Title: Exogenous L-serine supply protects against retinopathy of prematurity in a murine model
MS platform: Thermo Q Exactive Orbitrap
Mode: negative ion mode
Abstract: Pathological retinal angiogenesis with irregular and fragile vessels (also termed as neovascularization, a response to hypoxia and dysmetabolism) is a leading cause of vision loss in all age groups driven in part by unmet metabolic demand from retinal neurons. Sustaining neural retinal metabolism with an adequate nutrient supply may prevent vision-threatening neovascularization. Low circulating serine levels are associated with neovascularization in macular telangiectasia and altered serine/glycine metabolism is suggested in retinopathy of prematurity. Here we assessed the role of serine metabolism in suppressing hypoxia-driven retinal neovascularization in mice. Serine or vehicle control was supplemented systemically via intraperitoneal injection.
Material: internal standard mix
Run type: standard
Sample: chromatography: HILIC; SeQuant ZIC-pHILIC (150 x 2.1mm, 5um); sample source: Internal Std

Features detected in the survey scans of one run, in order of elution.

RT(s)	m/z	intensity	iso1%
1572	214.0722	8.4e3	-
1573	154.9120	1.7e4	-
1573	90.0086	1.6e4	-
1573	178.0610	6.9e3	-
1573	221.8071	6.5e3	-
1575	172.9976	3.5e4	-
1575	154.9809	1.9e4	-
1575	175.0613	1.8e4	-
1575	124.0503	1.5e4	-
1575	149.0456	1.3e4	-
1575	177.0769	1.2e4	-
1575	161.0456	1.2e4	-
1575	97.0394	1.1e4	-
1575	164.0452	9.8e3	-
1575	205.0718	7.8e3	-
1575	106.0596	7.5e3	-
1575	135.0299	6.7e3	-
1576	76.9810	1.5e4	-
1577	144.0553	1.0e4	-
1577	84.4538	7.5e3	-
1577	98.0347	7.0e3	-
1577	228.0880	6.6e3	-
1577	158.0458	6.6e3	-
1581	76.9564	1.6e4	-
1581	106.0199	7.1e3	-
1583	108.0190	2.2e4	-
1583	68.0129	1.5e4	-
1583	76.9568	1.4e4	-
1583	125.0343	1.4e4	-
1583	118.9927	1.3e4	-
1584	208.9334	4.2e4	-
1584	160.9481	4.0e4	-
1584	133.0129	3.7e4	-
1584	89.0232	3.4e4	-
1584	96.9588	3.3e4	-
1584	138.9401	3.1e4	-
1584	128.0340	2.5e4	-
1584	107.0431	2.5e4	-
1584	220.8861	2.4e4	-
1584	95.9844	2.2e4	-
1584	72.9685	2.1e4	-
1584	124.0061	1.9e4	-
1584	127.8960	1.7e4	-
1584	182.9301	1.6e4	-
1584	82.0398	1.6e4	-
1584	210.9305	1.5e4	-
1584	147.0285	1.5e4	-
1584	137.0342	1.5e4	-
1584	111.0187	1.2e4	-
1584	286.9110	1.2e4	-
1584	198.9040	1.0e4	-
1584	152.0452	9.3e3	-
1584	115.0023	8.4e3	-
1584	84.0191	8.3e3	-
1584	173.0456	8.2e3	-
1584	260.8788	8.0e3	-
1584	139.0499	8.0e3	-
1584	137.0456	7.0e3	-
1587	136.9351	2.3e4	-
1588	358.8372	6.1e3	-
1590	172.9151	3.9e4	-
1590	154.9107	1.8e4	-
1594	149.0454	6.5e3	-
1597	174.9456	1.8e4	-
1597	180.9901	7.1e3	-
1599	173.9605	8.6e3	-
1599	278.9213	6.3e3	-
1601	84.4533	7.8e3	-
1606	94.9955	3.7e4	-
1608	78.3636	6.3e3	-
1609	95.0238	1.6e4	-
1609	149.0456	9.1e3	-
1610	136.9352	2.2e4	-
1616	172.9980	3.5e4	-
1616	119.0394	1.5e4	-
1616	175.0614	1.1e4	-
1617	120.0190	3.4e4	-
1617	154.9813	1.9e4	-
1617	76.9811	1.5e4	-
1617	113.0343	9.6e3	-
1617	78.3637	7.0e3	-
1618	161.0456	7.1e3	-
1623	102.0548	6.8e3	-
1624	172.9158	3.9e4	-
1624	149.0456	1.0e4	-
1628	172.9980	3.5e4	-
1628	132.8665	2.6e4	-
1628	119.0392	1.5e4	-
1628	134.8633	1.2e4	-
1632	172.9987	3.2e4	-
1632	216.9206	1.7e4	-
1633	121.0199	7.7e3	-
1635	172.9152	3.9e4	-
1636	175.0611	9.3e3	-
1636	278.8804	6.2e3	-
1639	119.0398	9.2e3	-
1639	149.0455	6.3e3	-
1640	76.9565	1.6e4	-
1640	118.9920	1.5e4	-
1642	84.4535	6.7e3	-
1643	88.4654	6.4e3	-
1646	147.0284	9.3e3	-
1647	84.4522	6.8e3	-
1649	172.9986	2.9e4	-
1649	136.9352	2.3e4	-
1649	154.9816	1.6e4	-
1649	76.9813	1.3e4	-
1653	172.9974	3.8e4	-
1653	120.0190	3.5e4	-
1653	154.9806	2.0e4	-
1654	76.9809	1.7e4	-
1654	119.0394	1.5e4	-
1658	180.9902	7.0e3	-
1660	334.8790	9.2e3	-
1661	154.9109	1.9e4	-
1661	196.9350	1.4e4	-
1661	216.9207	1.3e4	-
1662	76.9566	1.6e4	-
1662	84.4531	7.4e3	-
1665	136.9352	2.1e4	-
1665	167.9856	9.7e3	-
1665	78.3638	6.6e3	-
1668	119.0236	8.8e3	-
1668	149.0455	6.4e3	-
1671	147.0285	7.8e3	-
1672	175.0611	7.2e3	-
1673	196.9352	1.0e4	-
1673	84.4524	6.5e3	-
1675	172.9160	4.1e4	-
1675	154.9117	1.9e4	-
1675	118.9925	1.4e4	-
1675	268.9966	6.6e3	-
1676	149.0455	6.4e3	-
1677	136.9352	2.4e4	-
1681	166.0530	1.8e4	-
1681	274.9240	6.8e3	-
1687	74.9926	4.1e4	-
1687	172.9979	3.8e4	-
1687	154.9811	2.0e4	-
1687	189.0769	7.6e3	-
1687	149.0453	6.6e3	-
1687	121.0198	6.4e3	-
1688	76.9810	1.6e4	-
1688	119.0391	1.5e4	-
1688	205.8314	1.1e4	-
1688	221.8061	6.6e3	-
1691	172.9147	4.0e4	-
1691	356.8611	8.2e3	-
1697	118.9926	1.4e4	-
1697	216.9206	1.4e4	-
1698	168.0806	6.4e3	-
1699	172.9984	3.5e4	-
1699	189.0770	9.1e3	-
1701	76.9812	1.6e4	-
1702	147.0285	7.5e3	-
1703	76.9564	1.5e4	-
1705	154.9816	1.8e4	-
1705	119.0395	1.5e4	-
1706	149.0455	9.4e3	-
1710	172.9154	3.9e4	-
1710	154.9108	2.0e4	-
1710	118.9919	1.5e4	-
1710	161.0455	8.9e3	-
1712	196.9352	1.3e4	-
1713	121.0199	6.8e3	-
1717	125.8977	2.3e4	-
1717	124.0060	1.5e4	-
1717	286.9111	1.5e4	-
1717	288.9080	6.9e3	-
1717	78.3632	6.8e3	-
1718	133.0129	3.5e4	-
1718	128.0340	2.1e4	-
1718	210.9305	1.7e4	-
1718	147.0284	1.1e4	-
1718	138.9402	1.1e4	-
1718	250.9806	8.4e3	-
1718	182.9299	7.4e3	-
1718	142.0397	6.6e3	-
1720	205.0719	1.1e4	-
1720	173.0818	8.6e3	-
1720	203.0563	7.2e3	-
1720	190.0609	6.3e3	-
1720	79.0289	6.1e3	-
1723	76.9812	1.4e4	-
1723	119.0396	1.3e4	-
1724	216.9206	1.6e4	-
1724	84.4543	8.6e3	-
1724	180.9901	6.9e3	-
1725	84.0191	1.3e4	-
1725	221.8055	6.3e3	-
1728	118.9927	1.3e4	-
1728	78.3645	6.4e3	-
1729	147.0299	7.7e3	-
1729	112.0503	6.6e3	-
1731	172.9163	3.5e4	-
1731	171.1377	6.5e3	-
1732	172.0616	1.3e4	-
1732	188.0565	1.3e4	-
1732	117.0193	1.1e4	-
1732	161.0819	7.3e3	-
